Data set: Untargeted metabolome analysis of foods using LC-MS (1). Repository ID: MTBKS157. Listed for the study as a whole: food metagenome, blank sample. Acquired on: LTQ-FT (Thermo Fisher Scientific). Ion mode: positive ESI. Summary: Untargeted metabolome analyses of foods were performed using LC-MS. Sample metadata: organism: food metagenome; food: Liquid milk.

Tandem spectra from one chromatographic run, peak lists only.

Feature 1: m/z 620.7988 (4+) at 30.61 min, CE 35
502.377 19
535.859 18
607.712 14
608.365 19
612.430 100
779.073 14
1944.395 17
1957.454 69
1965.001 13
1977.179 31
1981.038 49
1981.938 30
1985.251 17
1993.792 16

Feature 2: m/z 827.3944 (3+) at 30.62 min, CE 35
1914.662 21
1929.728 57
1931.762 14
1939.607 100
1944.647 25
1955.835 21
1957.482 9
1975.687 98
1977.677 8
1985.040 10
1988.316 11
1991.076 7
1993.522 37
1994.646 40

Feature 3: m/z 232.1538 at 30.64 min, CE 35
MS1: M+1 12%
84.932 40
143.993 3
154.889 3
172.958 100
191.108 1

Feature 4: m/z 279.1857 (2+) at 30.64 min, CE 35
115.935 28
148.989 4
166.956 5
204.853 16
206.194 8
230.215 3
259.529 2
261.177 2
270.270 3
328.060 2
369.207 2
424.405 2
442.271 100
443.431 4

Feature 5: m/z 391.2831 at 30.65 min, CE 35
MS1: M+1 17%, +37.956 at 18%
149.065 100
149.963 71
166.817 74
168.045 16
173.114 17
260.923 18
261.801 23
278.888 62
280.146 66
357.293 19
373.784 25
381.382 62
383.354 30
385.892 25

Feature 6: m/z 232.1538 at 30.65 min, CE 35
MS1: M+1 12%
84.907 28
144.991 2
150.970 2
162.967 2
172.988 34
173.956 100
176.813 3
191.234 6
191.887 43
194.838 2
204.958 3
209.867 3
215.085 6
217.891 5

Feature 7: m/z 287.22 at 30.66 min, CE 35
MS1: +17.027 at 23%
240.880 38
255.854 100
259.058 32
269.165 62
269.998 37

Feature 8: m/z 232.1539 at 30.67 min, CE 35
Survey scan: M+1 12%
84.956 47
143.890 1
172.945 100
214.142 1

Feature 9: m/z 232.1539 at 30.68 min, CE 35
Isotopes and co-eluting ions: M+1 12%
85.996 12
164.094 2
171.001 3
173.099 31
173.962 100
177.078 4
186.929 3
191.809 52
196.913 2
205.084 2
209.161 3
209.871 6
215.125 12
218.057 6

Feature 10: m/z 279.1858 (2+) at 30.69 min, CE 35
116.036 15
148.936 3
166.809 2
204.915 11
206.305 5
227.237 2
230.272 3
233.348 4
250.424 6
259.542 3
343.140 2
369.135 3
369.858 2
442.369 100

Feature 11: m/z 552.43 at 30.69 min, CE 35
223.121 62
376.746 75
515.476 29
528.104 25
531.142 100
534.062 45
535.404 88
540.935 90
544.779 47

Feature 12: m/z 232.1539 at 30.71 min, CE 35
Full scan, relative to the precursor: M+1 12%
84.894 52
144.073 3
154.871 1
173.047 100
213.850 1
